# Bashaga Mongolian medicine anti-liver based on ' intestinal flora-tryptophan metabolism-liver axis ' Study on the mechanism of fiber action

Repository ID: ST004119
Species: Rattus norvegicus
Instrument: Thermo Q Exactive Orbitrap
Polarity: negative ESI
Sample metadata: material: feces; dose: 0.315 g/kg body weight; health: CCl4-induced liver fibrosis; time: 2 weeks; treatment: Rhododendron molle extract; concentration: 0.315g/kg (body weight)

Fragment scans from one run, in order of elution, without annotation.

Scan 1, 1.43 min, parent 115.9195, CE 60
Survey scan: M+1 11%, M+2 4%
strong (>30%): 99.924
weak (<5%): 97.930 115.919

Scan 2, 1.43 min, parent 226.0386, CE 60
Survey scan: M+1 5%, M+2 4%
strong (>30%): 80.964
medium (5-30%): 79.956
weak (<5%): 94.916 61.987 137.025

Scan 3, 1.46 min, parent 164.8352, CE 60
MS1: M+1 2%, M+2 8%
strong (>30%): 61.987 164.836 108.936 92.341
medium (5-30%): 122.632 72.349 70.659 138.799

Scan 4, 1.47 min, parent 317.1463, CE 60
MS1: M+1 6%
strong (>30%): 272.655 315.001 224.855 82.879 60.777

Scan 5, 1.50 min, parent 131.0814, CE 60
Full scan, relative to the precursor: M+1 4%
strong (>30%): 131.082 88.039 82.870 56.015 71.065 57.014 50.908

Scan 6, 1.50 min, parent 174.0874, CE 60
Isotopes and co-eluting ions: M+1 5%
strong (>30%): 131.081
medium (5-30%): 92.344 168.770 114.002 58.221 58.530 55.698 51.831

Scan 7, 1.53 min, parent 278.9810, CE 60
strong (>30%): 79.956 69.409 74.403 114.359 92.342 225.246 75.608 70.823 55.393 71.073

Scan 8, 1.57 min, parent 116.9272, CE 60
strong (>30%): 99.924
medium (5-30%): 116.927 100.924

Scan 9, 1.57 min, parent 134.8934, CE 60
strong (>30%): 99.924
medium (5-30%): 92.342 79.956 123.700 102.388 96.543 59.691 59.625

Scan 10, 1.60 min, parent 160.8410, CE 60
strong (>30%): 115.919 80.964 61.987 125.872 160.841 118.028 79.955

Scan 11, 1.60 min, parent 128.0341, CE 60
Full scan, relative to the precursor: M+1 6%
strong (>30%): 92.344 87.486 89.516 58.251 60.866

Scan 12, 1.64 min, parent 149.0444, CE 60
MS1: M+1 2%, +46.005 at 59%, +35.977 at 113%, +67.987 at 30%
strong (>30%): 59.012
medium (5-30%): 102.283

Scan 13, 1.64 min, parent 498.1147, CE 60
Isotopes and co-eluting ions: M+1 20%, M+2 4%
strong (>30%): 65.013 80.963 134.046
medium (5-30%): 124.838 87.924

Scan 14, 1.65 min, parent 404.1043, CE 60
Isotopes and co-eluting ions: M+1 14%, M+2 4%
strong (>30%): 61.987
weak (<5%): 175.814 167.075 61.933 107.947 63.019

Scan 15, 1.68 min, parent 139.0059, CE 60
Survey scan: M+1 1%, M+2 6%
strong (>30%): 79.956
medium (5-30%): 80.964
weak (<5%): 139.005 100.965 94.916

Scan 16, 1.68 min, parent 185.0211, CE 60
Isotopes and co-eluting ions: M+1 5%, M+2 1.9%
strong (>30%): 78.958
medium (5-30%): 61.987
weak (<5%): 110.984 79.956 99.924

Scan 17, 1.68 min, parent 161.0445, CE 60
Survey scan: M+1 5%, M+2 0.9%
strong (>30%): 61.987
medium (5-30%): 92.343 59.012 93.136 84.029 130.270

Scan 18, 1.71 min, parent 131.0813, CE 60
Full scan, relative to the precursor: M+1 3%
strong (>30%): 87.924 112.068 59.669 66.935

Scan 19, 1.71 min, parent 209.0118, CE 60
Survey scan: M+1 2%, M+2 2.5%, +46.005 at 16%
strong (>30%): 61.987 80.964 79.956
medium (5-30%): 76.060 58.055

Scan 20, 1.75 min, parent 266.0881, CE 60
strong (>30%): 61.987 79.956 80.963
medium (5-30%): 94.028 135.016 119.990

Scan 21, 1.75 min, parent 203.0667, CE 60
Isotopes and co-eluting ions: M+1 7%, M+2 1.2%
strong (>30%): 79.956 59.012 80.964
medium (5-30%): 74.023

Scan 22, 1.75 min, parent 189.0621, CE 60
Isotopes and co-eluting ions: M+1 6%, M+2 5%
strong (>30%): 61.987 103.050
medium (5-30%): 74.023 143.864 72.007 79.956 87.924 103.919 85.928
weak (<5%): 100.906

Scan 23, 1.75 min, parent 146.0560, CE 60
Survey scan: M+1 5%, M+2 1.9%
strong (>30%): 87.924 61.987 58.957 103.050
medium (5-30%): 103.919 74.023 105.934 72.007 123.945
weak (<5%): 102.947

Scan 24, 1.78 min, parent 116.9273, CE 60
strong (>30%): 99.924
medium (5-30%): 116.927 100.924

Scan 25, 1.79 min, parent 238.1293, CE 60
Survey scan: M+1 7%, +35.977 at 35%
strong (>30%): 79.956 80.964
medium (5-30%): 212.920 99.924 128.098

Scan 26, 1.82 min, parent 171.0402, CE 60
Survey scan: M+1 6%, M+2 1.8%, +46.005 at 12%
strong (>30%): 61.987 124.890
medium (5-30%): 99.924 124.055

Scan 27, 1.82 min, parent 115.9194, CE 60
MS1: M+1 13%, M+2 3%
strong (>30%): 99.924
weak (<5%): 97.930

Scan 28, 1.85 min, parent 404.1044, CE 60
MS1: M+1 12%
strong (>30%): 61.987
medium (5-30%): 61.872 121.379 63.885 79.287

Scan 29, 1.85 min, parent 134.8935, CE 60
strong (>30%): 108.313 131.942 67.139 130.800 85.285 96.636 69.676 61.711 56.911

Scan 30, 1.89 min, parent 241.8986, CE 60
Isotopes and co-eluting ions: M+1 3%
strong (>30%): 103.919
medium (5-30%): 61.987
weak (<5%): 104.919
